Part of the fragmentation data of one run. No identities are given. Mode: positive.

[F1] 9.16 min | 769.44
158.96 (11.6)
214.15 (8.6)
226.95 (28.9)
356.90 (8.0)
359.97 (9.3)
362.93 (10.3)
395.22 (7.7)
424.10 (7.8)
424.90 (9.4)
430.91 (9.6)
457.18 (7.6)
475.31 (7.6)
498.90 (18.3)
500.90 (7.8)
566.89 (20.9)
634.89 (13.8)
767.50 (8.7)
769.49 (100.0)

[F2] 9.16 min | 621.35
158.97 (7.1)
194.01 (7.5)
239.89 (6.8)
246.48 (8.2)
259.14 (7.5)
261.14 (8.0)
353.28 (7.3)
375.24 (7.5)
385.19 (8.0)
397.20 (11.0)
399.51 (7.5)
418.88 (7.0)
429.27 (7.1)
433.23 (7.3)
525.33 (9.4)
534.80 (7.7)
621.39 (100.0)
621.50 (7.5)

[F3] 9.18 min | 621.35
155.04 (8.8)
235.13 (8.6)
263.12 (10.1)
263.24 (7.8)
287.30 (7.8)
327.22 (8.9)
352.92 (9.1)
359.92 (7.8)
361.25 (10.1)
362.93 (7.9)
379.35 (8.3)
466.89 (7.9)
534.09 (9.1)
584.40 (8.9)
618.14 (12.1)
618.43 (8.9)
619.46 (9.8)
621.39 (100.0)

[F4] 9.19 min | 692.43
150.12 (7.1)
151.12 (7.2)
173.13 (8.1)
220.94 (6.0)
242.93 (6.6)
255.22 (6.3)
270.98 (6.3)
392.24 (6.0)
398.21 (6.3)
420.11 (7.9)
420.87 (6.4)
441.36 (6.0)
450.81 (7.4)
551.26 (6.3)
577.99 (7.1)
690.43 (9.6)
690.50 (6.3)
692.47 (100.0)

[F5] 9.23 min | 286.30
114.03 (3.2)
115.62 (3.1)
117.09 (2.9)
120.25 (2.8)
123.12 (3.6)
144.11 (3.8)
172.10 (3.1)
220.94 (4.5)
222.95 (3.1)
249.14 (2.8)
263.67 (3.4)
269.30 (3.2)
281.00 (3.2)
284.29 (27.6)
284.33 (5.0)
286.12 (3.3)
286.26 (2.9)
286.31 (100.0)

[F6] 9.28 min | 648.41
226.95 (6.5)
236.92 (3.9)
273.15 (3.8)
288.64 (4.5)
288.92 (4.8)
289.14 (3.8)
289.20 (4.7)
301.10 (3.9)
304.91 (3.8)
330.94 (3.9)
358.32 (4.3)
373.90 (4.0)
442.87 (6.1)
510.28 (4.4)
627.73 (4.4)
644.61 (4.2)
648.44 (100.0)
648.55 (5.4)

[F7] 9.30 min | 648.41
129.09 (2.1)
155.10 (2.0)
160.03 (2.4)
201.17 (2.1)
224.14 (1.9)
226.95 (4.7)
291.13 (1.9)
320.31 (1.9)
355.86 (2.2)
362.92 (2.3)
379.91 (2.0)
398.90 (2.1)
444.87 (2.5)
514.82 (2.0)
554.58 (2.0)
613.38 (2.0)
635.85 (1.9)
648.44 (100.0)

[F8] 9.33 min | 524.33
117.09 (6.6)
147.72 (7.4)
214.15 (6.7)
243.93 (7.1)
252.89 (7.0)
289.32 (6.7)
318.49 (7.0)
320.85 (6.6)
352.42 (6.6)
480.31 (7.8)
503.15 (6.8)
507.31 (7.9)
521.35 (8.5)
522.34 (7.8)
522.57 (14.2)
522.59 (11.6)
524.14 (7.0)
524.36 (100.0)

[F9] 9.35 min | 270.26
53.10 (5.5)
100.11 (5.6)
102.78 (6.6)
107.02 (5.5)
126.44 (6.1)
135.06 (8.5)
140.89 (6.0)
145.55 (8.0)
146.12 (6.4)
162.09 (5.5)
198.36 (5.5)
211.20 (6.1)
227.90 (5.7)
231.42 (5.5)
250.91 (6.6)
254.79 (5.6)
261.16 (5.6)
270.28 (100.0)

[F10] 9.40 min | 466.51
135.05 (2.0)
157.08 (2.0)
190.10 (1.7)
210.05 (1.8)
226.95 (3.0)
227.20 (2.4)
262.93 (1.7)
348.69 (2.4)
350.84 (1.7)
401.16 (1.7)
423.16 (1.7)
461.69 (1.9)
463.34 (1.7)
463.79 (1.9)
464.34 (29.9)
466.32 (4.2)
466.53 (100.0)
466.82 (3.4)

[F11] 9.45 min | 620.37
226.95 (5.1)
254.13 (5.4)
264.12 (4.8)
348.67 (5.7)
362.93 (5.6)
375.26 (5.2)
481.84 (5.2)
492.08 (5.0)
492.89 (4.9)
574.19 (4.9)
577.98 (5.4)
584.37 (5.5)
609.44 (5.0)
609.91 (5.2)
616.90 (6.0)
617.94 (9.9)
618.43 (5.3)
620.41 (100.0)

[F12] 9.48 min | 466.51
127.52 (1.7)
183.14 (1.6)
242.21 (4.4)
242.29 (3.3)
262.93 (1.9)
270.24 (12.8)
271.25 (3.7)
334.84 (1.7)
353.81 (1.6)
389.54 (1.8)
400.81 (1.7)
406.29 (1.7)
423.32 (1.6)
446.37 (2.0)
464.37 (48.9)
464.45 (3.0)
466.38 (2.0)
466.54 (100.0)

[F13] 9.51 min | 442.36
119.78 (7.8)
171.14 (8.5)
198.18 (11.2)
199.17 (14.5)
226.22 (10.9)
227.21 (8.0)
236.98 (6.8)
242.21 (78.2)
243.21 (21.3)
260.22 (18.2)
261.23 (7.2)
270.24 (100.0)
271.25 (35.8)
288.25 (18.3)
289.26 (13.8)
298.27 (18.1)
299.28 (9.8)
442.38 (11.7)

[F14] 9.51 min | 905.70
84.29 (5.0)
226.95 (6.0)
242.21 (18.8)
269.21 (4.3)
270.24 (19.0)
271.25 (4.3)
322.49 (4.6)
362.94 (5.2)
404.60 (4.3)
415.35 (5.3)
416.11 (4.5)
446.36 (4.5)
464.37 (100.0)
465.37 (34.6)
467.54 (6.7)
467.63 (4.5)
498.91 (6.2)
566.87 (6.6)

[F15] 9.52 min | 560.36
158.97 (9.7)
205.62 (9.5)
251.09 (9.5)
267.19 (8.6)
270.25 (10.5)
274.01 (9.5)
284.31 (10.9)
288.92 (8.2)
295.88 (10.3)
299.56 (8.4)
368.30 (9.5)
377.21 (9.2)
387.25 (9.0)
398.92 (12.2)
424.89 (16.0)
448.88 (8.8)
524.86 (10.7)
560.39 (100.0)

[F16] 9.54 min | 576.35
194.11 (11.3)
227.20 (8.6)
249.16 (9.7)
253.11 (8.2)
299.28 (11.7)
314.24 (9.1)
342.21 (9.1)
352.88 (9.3)
372.19 (13.3)
372.97 (8.9)
399.23 (9.5)
442.88 (11.1)
564.37 (9.1)
573.33 (13.0)
573.39 (10.0)
573.90 (14.2)
574.41 (23.9)
576.39 (100.0)

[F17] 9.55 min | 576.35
198.12 (3.8)
226.95 (4.5)
232.64 (3.3)
239.10 (4.1)
254.16 (2.9)
298.17 (3.1)
410.22 (2.9)
438.79 (3.0)
442.87 (5.9)
442.93 (3.2)
464.38 (4.8)
513.39 (3.3)
518.83 (2.9)
565.90 (5.1)
573.45 (4.5)
573.90 (5.7)
574.40 (5.1)
576.38 (100.0)

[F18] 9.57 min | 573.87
133.09 (61.2)
220.95 (65.9)
236.98 (50.6)
242.21 (67.0)
273.67 (52.9)
276.15 (56.5)
298.17 (56.5)
329.27 (49.4)
336.92 (60.0)
371.16 (69.4)
432.83 (56.5)
439.36 (60.0)
446.33 (51.8)
568.90 (61.2)
572.35 (52.9)
573.49 (50.6)
573.52 (78.8)
573.90 (100.0)

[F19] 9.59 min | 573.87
106.43 (69.2)
210.12 (66.2)
220.93 (66.2)
226.95 (69.2)
232.12 (73.8)
316.25 (83.1)
371.17 (72.3)
373.17 (66.2)
404.90 (66.2)
430.91 (100.0)
435.90 (64.6)
440.18 (66.2)
447.90 (63.1)
538.76 (86.1)
540.33 (76.9)
571.22 (69.2)
571.41 (92.3)
571.84 (67.7)

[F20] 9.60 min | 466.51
151.11 (1.5)
214.18 (3.2)
220.48 (1.7)
242.21 (3.3)
242.28 (1.8)
243.22 (2.0)
256.14 (1.6)
262.18 (1.9)
270.25 (2.5)
317.21 (2.3)
362.92 (1.6)
369.27 (1.4)
396.94 (1.5)
446.36 (2.4)
464.37 (25.5)
466.32 (4.6)
466.38 (3.7)
466.53 (100.0)

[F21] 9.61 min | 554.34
95.05 (6.6)
158.96 (5.2)
177.11 (5.8)
216.92 (5.4)
283.10 (5.6)
341.27 (5.5)
361.24 (5.6)
510.01 (5.5)
515.37 (6.7)
520.00 (5.5)
524.37 (6.2)
543.88 (7.1)
551.28 (6.6)
551.90 (9.2)
552.39 (7.1)
554.12 (7.9)
554.29 (7.4)
554.37 (100.0)

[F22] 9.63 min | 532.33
149.65 (8.2)
214.19 (9.1)
226.96 (7.3)
235.13 (8.0)
243.10 (8.0)
254.14 (8.4)
254.64 (7.8)
325.81 (8.6)
377.89 (7.3)
424.90 (8.4)
465.33 (7.1)
469.75 (8.4)
492.23 (7.3)
522.35 (8.4)
529.37 (11.9)
529.87 (8.4)
530.52 (11.3)
532.36 (100.0)

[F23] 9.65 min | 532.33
188.11 (3.1)
226.95 (4.8)
297.31 (3.2)
358.78 (2.6)
362.93 (3.2)
464.37 (5.3)
473.11 (2.9)
519.20 (2.6)
521.86 (4.4)
522.87 (2.6)
529.37 (5.1)
529.87 (4.2)
530.38 (6.3)
530.43 (3.7)
530.52 (6.8)
532.21 (4.0)
532.36 (100.0)
532.49 (6.0)

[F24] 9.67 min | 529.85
127.99 (60.0)
221.14 (64.3)
226.95 (100.0)
232.14 (68.6)
254.15 (64.3)
266.17 (77.1)
270.25 (62.8)
291.17 (55.7)
320.25 (54.3)
331.17 (70.0)
395.23 (74.3)
440.70 (64.3)
465.22 (58.6)
470.21 (58.6)
481.25 (57.1)
517.53 (75.7)
521.36 (62.8)
521.88 (61.4)

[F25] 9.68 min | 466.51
142.13 (1.8)
158.97 (1.6)
186.15 (2.2)
242.21 (2.5)
262.17 (2.7)
270.24 (2.2)
297.76 (1.7)
298.28 (2.3)
298.31 (1.7)
318.21 (1.7)
329.24 (5.5)
383.21 (1.7)
446.35 (3.2)
464.37 (16.5)
466.30 (2.5)
466.33 (3.3)
466.38 (1.9)
466.54 (100.0)

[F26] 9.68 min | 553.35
144.08 (5.6)
216.93 (5.2)
217.21 (5.6)
246.01 (6.0)
268.85 (5.5)
310.31 (5.1)
315.67 (5.0)
359.29 (5.8)
398.87 (5.9)
417.75 (8.2)
424.90 (5.2)
508.06 (5.1)
529.00 (6.4)
537.99 (5.6)
550.87 (5.5)
551.23 (6.5)
551.62 (6.0)
553.38 (100.0)

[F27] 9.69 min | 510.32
66.39 (9.8)
119.96 (9.6)
133.09 (10.3)
210.19 (10.5)
226.95 (7.3)
237.52 (7.9)
242.92 (7.9)
306.90 (8.8)
351.20 (10.0)
373.22 (13.5)
397.24 (11.1)
399.27 (8.1)
492.54 (7.5)
499.35 (13.2)
508.40 (9.6)
508.55 (14.1)
510.34 (100.0)
510.53 (15.0)

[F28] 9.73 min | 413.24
158.96 (6.7)
189.64 (8.9)
313.28 (8.0)
332.04 (7.0)
334.54 (7.3)
335.31 (7.5)
347.23 (8.0)
360.26 (9.5)
371.16 (14.0)
372.16 (17.7)
409.79 (7.5)
410.47 (30.4)
410.83 (6.8)
411.32 (17.9)
411.48 (34.9)
411.60 (6.4)
413.27 (100.0)
413.33 (10.8)

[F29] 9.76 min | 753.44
154.96 (5.7)
187.10 (5.0)
221.19 (5.0)
226.95 (9.0)
252.87 (4.1)
293.70 (5.0)
404.45 (4.0)
413.26 (8.9)
430.25 (4.2)
465.21 (4.0)
603.48 (4.6)
627.48 (4.3)
711.38 (9.6)
712.40 (5.2)
749.84 (5.1)
750.54 (6.4)
753.49 (100.0)
753.82 (4.2)

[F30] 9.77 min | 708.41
50.40 (4.8)
216.14 (5.9)
217.14 (4.2)
220.94 (3.9)
304.90 (5.4)
357.28 (4.2)
383.12 (4.8)
413.27 (37.0)
414.27 (11.6)
437.80 (4.0)
493.31 (31.4)
494.32 (8.8)
519.33 (7.7)
520.33 (8.2)
636.05 (4.1)
705.04 (4.0)
706.48 (4.3)
708.45 (100.0)

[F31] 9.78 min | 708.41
137.00 (5.1)
158.96 (7.0)
216.14 (5.2)
413.26 (17.9)
452.21 (4.8)
493.31 (28.2)
494.31 (9.5)
519.33 (20.6)
519.56 (5.0)
520.33 (6.4)
521.34 (5.8)
529.30 (4.8)
684.06 (6.1)
700.46 (5.3)
705.48 (7.0)
705.51 (6.2)
708.23 (4.8)
708.45 (100.0)

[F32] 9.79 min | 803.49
64.97 (7.7)
146.45 (9.9)
226.95 (13.7)
281.22 (7.8)
299.23 (6.9)
395.33 (7.2)
395.89 (7.3)
410.47 (6.9)
413.26 (100.0)
414.27 (27.0)
415.27 (12.0)
430.92 (11.7)
466.53 (8.1)
480.13 (8.0)
489.22 (6.9)
498.90 (6.9)
530.88 (7.7)
634.89 (7.2)

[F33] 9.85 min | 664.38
153.06 (1.5)
216.15 (2.0)
217.14 (2.1)
226.95 (2.2)
227.95 (1.4)
362.92 (2.7)
430.91 (2.7)
439.21 (3.1)
449.29 (17.5)
450.29 (6.2)
475.31 (14.9)
476.31 (4.1)
518.96 (1.4)
604.42 (1.4)
661.44 (1.8)
662.47 (2.7)
664.42 (100.0)
664.64 (2.1)

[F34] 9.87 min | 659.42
56.83 (14.7)
115.11 (14.7)
123.05 (14.7)
206.79 (18.5)
215.90 (18.5)
216.14 (100.0)
217.15 (24.9)
218.14 (40.6)
249.12 (17.2)
270.15 (15.0)
275.97 (15.3)
321.86 (16.3)
359.28 (15.0)
449.29 (57.2)
472.90 (21.7)
475.30 (69.0)
520.12 (15.0)
524.83 (19.8)

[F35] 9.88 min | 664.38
109.03 (1.5)
175.12 (1.5)
217.15 (2.3)
226.96 (6.4)
277.14 (2.3)
277.18 (2.1)
362.92 (1.5)
430.92 (1.8)
430.99 (1.8)
449.29 (15.1)
450.29 (3.8)
456.84 (2.2)
475.31 (10.1)
476.32 (3.2)
662.46 (3.0)
662.74 (1.7)
664.25 (1.9)
664.42 (100.0)

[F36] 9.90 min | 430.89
51.42 (8.5)
74.04 (7.8)
135.05 (6.8)
158.96 (18.8)
226.95 (100.0)
227.96 (10.1)
280.90 (7.2)
294.94 (6.3)
320.87 (6.4)
331.19 (7.2)
342.29 (7.0)
383.26 (6.6)
428.23 (6.4)
428.73 (6.7)
429.24 (34.3)
429.29 (8.1)
429.34 (8.3)
429.38 (8.7)

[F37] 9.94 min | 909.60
54.03 (8.1)
98.96 (8.7)
116.05 (26.5)
172.12 (100.0)
173.12 (15.0)
218.10 (9.2)
226.95 (30.8)
362.92 (14.2)
430.90 (11.7)
439.13 (16.6)
485.12 (48.3)
486.12 (22.6)
487.12 (50.7)
488.12 (14.3)
489.12 (8.0)
498.89 (10.2)
770.86 (9.8)
909.63 (12.5)

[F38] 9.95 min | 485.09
116.05 (11.8)
172.12 (100.0)
173.12 (21.5)
174.11 (7.3)
209.94 (4.4)
218.11 (8.0)
267.02 (4.5)
285.03 (4.3)
356.92 (4.6)
372.17 (4.6)
418.99 (4.4)
439.14 (10.7)
441.13 (11.8)
443.67 (5.7)
479.09 (4.7)
482.56 (4.6)
483.33 (7.6)
485.36 (10.8)

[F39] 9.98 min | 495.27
158.97 (3.6)
160.99 (2.9)
189.05 (2.7)
212.64 (2.6)
224.97 (2.7)
226.95 (17.6)
244.06 (2.9)
265.84 (3.4)
294.94 (2.8)
365.17 (2.9)
399.15 (2.7)
414.27 (7.7)
415.27 (3.3)
492.54 (2.7)
493.55 (5.8)
495.21 (4.2)
495.30 (100.0)
495.56 (3.0)

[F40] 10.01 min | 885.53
413.27 (31.7)
414.27 (10.0)
495.30 (100.0)
496.30 (30.1)
497.30 (5.1)
885.58 (6.8)

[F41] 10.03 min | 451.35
227.55 (2.0)
228.80 (2.0)
245.85 (2.4)
301.14 (3.1)
413.27 (100.0)
414.27 (10.9)
451.38 (49.8)

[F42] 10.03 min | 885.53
85.99 (6.2)
156.99 (6.1)
158.97 (6.5)
219.17 (7.5)
226.95 (13.7)
370.68 (7.3)
413.20 (7.3)
413.26 (50.0)
414.27 (14.6)
430.91 (7.1)
489.30 (7.1)
492.90 (8.0)
495.30 (100.0)
496.31 (35.7)
497.31 (19.7)
881.56 (7.8)
883.57 (7.3)
885.57 (9.8)

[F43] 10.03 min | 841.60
52.01 (7.4)
158.97 (7.1)
197.09 (6.1)
200.94 (6.6)
226.96 (21.7)
288.92 (6.1)
296.87 (7.0)
403.25 (6.1)
413.27 (100.0)
414.27 (34.6)
430.91 (12.5)
433.90 (6.2)
450.16 (7.2)
451.37 (52.3)
452.38 (21.1)
566.90 (22.1)
634.88 (15.9)
702.89 (9.0)

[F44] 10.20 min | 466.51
226.95 (3.7)
237.15 (1.9)
240.11 (1.9)
262.92 (1.9)
270.21 (2.1)
301.01 (2.2)
302.74 (1.9)
314.34 (1.9)
352.81 (1.8)
360.62 (1.8)
368.34 (2.0)
427.29 (2.9)
428.27 (2.0)
463.29 (3.8)
466.32 (9.7)
466.54 (100.0)
466.76 (1.9)
466.82 (3.2)

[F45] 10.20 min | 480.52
171.35 (5.6)
172.12 (7.7)
177.11 (5.6)
228.28 (5.3)
352.26 (6.1)
362.92 (7.6)
381.28 (5.2)
413.26 (23.1)
414.28 (6.2)
432.23 (5.6)
458.20 (7.6)
463.47 (5.2)
466.78 (5.5)
478.50 (5.5)
480.26 (5.5)
480.55 (100.0)

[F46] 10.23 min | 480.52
149.14 (5.0)
166.46 (7.0)
228.27 (5.1)
242.29 (6.8)
257.31 (5.7)
278.15 (6.2)
284.18 (5.9)
308.89 (5.5)
331.40 (4.8)
342.86 (5.7)
385.63 (5.2)
413.27 (13.4)
414.28 (3.7)
477.34 (5.9)
478.43 (6.5)
480.43 (8.4)
480.55 (100.0)
480.70 (6.2)

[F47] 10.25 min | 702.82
158.97 (27.9)
159.97 (9.2)
226.95 (41.7)
293.37 (9.2)
308.22 (10.6)
309.19 (8.1)
362.93 (30.1)
399.01 (7.9)
420.89 (11.3)
430.92 (100.0)
431.92 (12.3)
444.85 (9.4)
492.37 (8.9)
498.91 (22.0)
566.89 (35.5)
669.97 (8.6)
699.47 (18.2)
699.51 (13.4)

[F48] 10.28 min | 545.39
108.26 (5.6)
153.05 (5.4)
155.06 (5.4)
159.98 (5.3)
226.95 (9.0)
236.17 (6.3)
299.16 (5.5)
299.20 (5.4)
319.15 (5.6)
326.15 (5.7)
368.14 (6.0)
433.07 (5.9)
458.93 (7.4)
488.86 (5.9)
499.86 (5.5)
543.39 (7.9)
545.42 (100.0)
545.56 (6.2)

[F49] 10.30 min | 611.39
158.97 (28.8)
172.11 (15.1)
222.12 (14.1)
226.96 (34.2)
272.20 (17.6)
282.31 (14.4)
320.87 (18.2)
449.37 (16.9)
545.17 (14.1)
597.90 (16.3)
600.44 (19.1)
607.91 (17.9)
608.64 (24.5)
609.35 (16.0)
609.40 (16.3)
609.81 (24.8)
611.11 (15.4)
611.42 (100.0)

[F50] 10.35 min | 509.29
101.69 (7.5)
119.52 (6.9)
158.97 (6.9)
216.93 (7.2)
256.18 (6.9)
306.89 (7.5)
308.89 (12.8)
371.17 (7.7)
413.27 (14.9)
414.28 (7.4)
441.30 (7.9)
494.57 (7.1)
506.34 (9.3)
506.38 (10.8)
506.57 (7.1)
507.33 (7.1)
507.38 (13.2)
509.31 (100.0)

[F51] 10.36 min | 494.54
158.96 (6.4)
218.93 (6.4)
226.95 (19.3)
242.31 (7.4)
243.17 (7.3)
246.86 (5.6)
249.79 (7.1)
270.26 (7.7)
300.36 (5.7)
308.81 (5.9)
362.93 (7.7)
390.20 (9.2)
431.37 (5.9)
460.28 (6.3)
492.41 (7.1)
492.56 (20.8)
492.61 (6.0)
494.57 (100.0)

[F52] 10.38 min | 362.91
49.94 (5.6)
78.93 (6.5)
120.40 (6.4)
158.97 (67.1)
226.95 (100.0)
227.97 (7.2)
235.92 (6.8)
258.57 (8.6)
295.16 (7.6)
303.15 (5.7)
319.73 (5.8)
360.24 (8.8)
360.32 (5.8)
361.15 (11.0)
361.24 (19.8)
361.32 (6.8)
362.70 (8.8)
363.24 (9.4)

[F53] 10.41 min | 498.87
158.96 (18.0)
192.95 (7.4)
226.95 (100.0)
227.00 (8.3)
271.25 (7.9)
294.95 (7.8)
295.27 (7.9)
361.13 (7.3)
362.34 (13.9)
362.93 (28.8)
427.27 (11.1)
430.91 (18.7)
495.57 (24.5)
495.84 (8.8)
496.25 (7.8)
496.31 (10.6)
496.58 (30.4)
496.84 (8.6)

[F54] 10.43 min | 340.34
96.09 (5.7)
128.11 (5.5)
135.00 (4.8)
184.16 (5.9)
184.89 (7.5)
207.22 (4.4)
283.02 (4.8)
296.33 (4.3)
301.17 (5.1)
303.30 (4.3)
308.56 (5.1)
311.54 (4.9)
321.31 (7.2)
338.17 (4.9)
338.25 (4.7)
338.35 (7.8)
340.36 (100.0)
340.68 (6.7)

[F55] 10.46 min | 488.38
62.57 (8.1)
172.12 (5.4)
188.10 (6.4)
198.23 (6.2)
203.33 (7.5)
227.20 (5.7)
242.21 (16.0)
242.86 (7.1)
270.24 (79.9)
288.24 (5.5)
298.27 (14.7)
326.30 (13.5)
403.00 (6.3)
407.92 (6.3)
421.79 (6.0)
454.28 (6.4)
488.23 (5.8)
488.41 (100.0)

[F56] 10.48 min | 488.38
214.17 (7.7)
216.92 (4.7)
226.95 (10.9)
270.24 (38.1)
271.25 (4.9)
285.11 (4.8)
298.28 (5.7)
320.16 (5.7)
326.31 (13.9)
333.38 (4.3)
352.31 (4.0)
352.90 (4.6)
377.34 (11.8)
449.06 (4.1)
456.42 (4.8)
488.26 (4.0)
488.41 (100.0)
488.48 (5.1)

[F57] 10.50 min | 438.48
112.12 (7.3)
158.97 (8.1)
164.07 (10.2)
242.29 (8.1)
270.87 (6.3)
309.71 (6.8)
315.15 (7.8)
322.88 (6.4)
359.11 (11.5)
371.17 (13.7)
374.88 (6.6)
388.03 (8.3)
398.25 (10.0)
401.34 (6.9)
420.94 (6.8)
438.28 (8.5)
438.31 (14.7)
438.50 (100.0)

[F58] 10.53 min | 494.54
214.18 (1.8)
226.95 (4.5)
242.22 (1.6)
242.29 (1.1)
270.24 (5.7)
270.32 (1.1)
288.92 (1.1)
312.85 (0.7)
354.28 (0.8)
403.02 (0.8)
413.34 (0.8)
425.13 (1.4)
430.91 (1.5)
471.51 (0.7)
492.40 (29.3)
492.55 (1.9)
494.41 (4.1)
494.57 (100.0)

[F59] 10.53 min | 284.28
65.83 (7.3)
79.51 (6.9)
109.10 (6.2)
110.21 (10.1)
112.53 (6.7)
153.13 (6.4)
183.73 (8.3)
185.08 (8.3)
206.88 (7.1)
214.17 (6.6)
222.86 (6.1)
238.14 (7.3)
241.08 (6.4)
271.99 (6.6)
284.09 (6.1)
284.25 (6.4)
284.29 (100.0)
284.66 (8.6)

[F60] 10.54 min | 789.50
126.14 (10.2)
241.13 (9.0)
242.11 (14.5)
285.13 (13.9)
313.44 (9.0)
329.16 (37.7)
359.23 (12.2)
360.21 (11.1)
378.90 (10.4)
413.26 (18.7)
446.89 (12.4)
477.25 (11.1)
547.31 (18.5)
548.33 (16.8)
561.33 (9.5)
674.44 (13.6)
789.44 (11.4)
789.54 (100.0)

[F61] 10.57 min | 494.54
158.96 (1.0)
226.95 (3.2)
242.21 (1.1)
270.24 (4.1)
271.24 (1.0)
288.92 (1.1)
298.27 (1.1)
307.22 (0.6)
362.93 (1.2)
430.92 (0.7)
457.96 (0.7)
465.73 (0.6)
492.40 (11.1)
492.56 (2.4)
494.41 (1.2)
494.57 (100.0)
494.72 (0.7)
494.94 (1.0)

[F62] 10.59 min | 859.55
160.96 (10.0)
226.96 (18.9)
315.14 (9.0)
438.51 (29.5)
439.13 (9.6)
439.50 (11.0)
441.30 (100.0)
441.81 (11.2)
442.30 (30.2)
456.82 (9.4)
459.27 (8.8)
494.57 (10.2)
495.57 (9.2)
498.91 (11.0)
515.89 (9.6)
558.88 (10.2)
631.72 (11.0)
689.24 (10.2)

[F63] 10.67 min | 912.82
226.96 (23.8)
270.25 (8.7)
306.18 (8.9)
362.93 (10.8)
430.92 (11.0)
476.90 (8.9)
492.41 (23.8)
492.53 (8.7)
494.57 (100.0)
495.35 (8.7)
495.57 (48.9)
497.57 (12.6)
614.17 (10.6)
636.89 (9.5)
643.21 (9.7)
909.67 (13.5)
910.67 (12.2)
912.65 (12.8)

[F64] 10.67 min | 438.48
114.03 (1.1)
158.97 (1.5)
186.24 (1.4)
202.94 (1.1)
214.26 (1.0)
226.96 (1.7)
284.29 (1.6)
301.19 (1.1)
319.03 (1.1)
328.74 (1.2)
371.16 (2.7)
381.07 (1.1)
386.23 (1.1)
400.86 (1.1)
432.60 (1.1)
438.43 (1.6)
438.50 (100.0)
438.79 (2.0)

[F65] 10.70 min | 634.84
158.96 (30.7)
185.64 (6.8)
214.16 (7.8)
226.95 (85.4)
227.95 (7.2)
294.94 (14.0)
304.28 (6.9)
362.93 (100.0)
363.92 (9.2)
430.91 (97.9)
431.91 (9.9)
498.90 (18.3)
566.89 (7.1)
567.40 (7.2)
598.90 (7.2)
631.45 (7.9)
632.44 (8.4)
632.75 (6.9)

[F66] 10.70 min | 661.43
182.90 (10.2)
184.90 (8.8)
226.95 (17.4)
245.24 (9.6)
362.93 (9.4)
373.96 (8.1)
394.16 (7.7)
430.91 (8.9)
442.31 (8.3)
456.83 (12.3)
456.86 (8.5)
490.80 (8.0)
531.36 (7.3)
592.81 (7.7)
592.85 (8.1)
658.49 (9.7)
659.44 (7.8)
661.46 (100.0)

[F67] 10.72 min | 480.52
197.98 (2.0)
226.95 (3.5)
243.94 (1.9)
279.09 (1.9)
306.05 (2.0)
308.51 (2.5)
316.04 (2.0)
318.36 (2.6)
320.86 (3.7)
343.13 (2.2)
385.78 (1.9)
441.30 (15.1)
442.30 (2.5)
477.37 (2.0)
478.49 (1.9)
480.37 (2.5)
480.55 (100.0)
480.61 (5.2)

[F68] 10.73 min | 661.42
156.14 (11.1)
184.89 (15.6)
199.15 (10.1)
226.96 (12.6)
252.87 (18.1)
311.30 (12.0)
320.87 (14.7)
362.93 (11.3)
386.25 (9.5)
388.85 (14.9)
389.85 (9.9)
524.82 (21.6)
525.85 (10.3)
594.91 (9.5)
659.46 (18.7)
659.54 (9.7)
661.25 (11.1)
661.47 (100.0)

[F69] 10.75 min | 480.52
208.94 (2.3)
214.94 (2.2)
224.11 (3.0)
226.96 (2.6)
238.92 (2.7)
243.93 (3.8)
276.94 (2.6)
284.18 (2.2)
329.21 (2.5)
342.01 (2.4)
389.76 (2.2)
436.81 (2.5)
441.30 (9.6)
442.30 (13.8)
445.29 (2.5)
478.28 (2.5)
480.55 (100.0)
480.76 (2.5)

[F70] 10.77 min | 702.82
149.02 (6.6)
158.96 (22.8)
226.95 (69.7)
294.94 (7.4)
305.16 (7.0)
362.93 (42.4)
362.99 (5.7)
368.15 (6.4)
430.92 (100.0)
431.91 (6.7)
432.93 (13.3)
441.29 (5.6)
498.91 (41.7)
566.89 (32.9)
571.36 (7.8)
634.87 (9.5)
700.53 (7.2)
702.49 (24.7)

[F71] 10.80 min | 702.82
158.97 (23.5)
172.12 (4.4)
226.95 (47.7)
288.97 (4.4)
294.94 (5.7)
346.34 (4.6)
362.93 (18.4)
363.93 (5.4)
424.45 (4.3)
430.92 (100.0)
431.92 (9.2)
432.91 (5.3)
498.90 (23.7)
566.89 (26.1)
571.35 (4.8)
699.50 (6.2)
702.83 (5.0)
702.87 (6.3)

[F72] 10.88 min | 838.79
146.12 (6.5)
158.97 (8.3)
226.95 (100.0)
265.16 (6.8)
298.94 (8.6)
336.92 (6.7)
362.93 (11.7)
430.91 (17.7)
443.84 (6.5)
452.86 (8.9)
494.57 (10.1)
498.94 (10.1)
566.89 (18.6)
634.87 (19.1)
701.37 (6.7)
702.86 (23.8)
773.25 (7.0)
838.57 (8.9)

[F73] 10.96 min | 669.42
158.97 (24.0)
199.17 (8.4)
207.10 (9.5)
224.15 (10.1)
226.95 (50.5)
318.15 (8.6)
333.21 (9.3)
362.93 (13.7)
413.20 (8.4)
430.92 (17.7)
455.27 (9.1)
496.83 (10.7)
499.90 (8.8)
501.05 (8.4)
621.46 (8.4)
666.99 (10.3)
669.47 (100.0)
669.63 (11.6)

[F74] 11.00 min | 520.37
127.36 (7.9)
158.97 (9.6)
226.95 (16.5)
227.20 (42.0)
282.32 (9.4)
298.24 (9.2)
322.86 (9.8)
335.29 (10.0)
385.17 (14.8)
396.43 (11.5)
443.30 (12.3)
453.17 (8.1)
517.35 (8.8)
518.33 (8.3)
518.56 (9.6)
518.86 (8.8)
520.40 (100.0)
520.57 (24.4)

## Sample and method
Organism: Cyanobacteria
Acquired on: maXis
Preparation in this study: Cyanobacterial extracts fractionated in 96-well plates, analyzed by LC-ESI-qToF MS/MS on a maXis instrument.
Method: LC-ESI-qToF MS/MS, maXis
Project: Cyanobacteria
Repository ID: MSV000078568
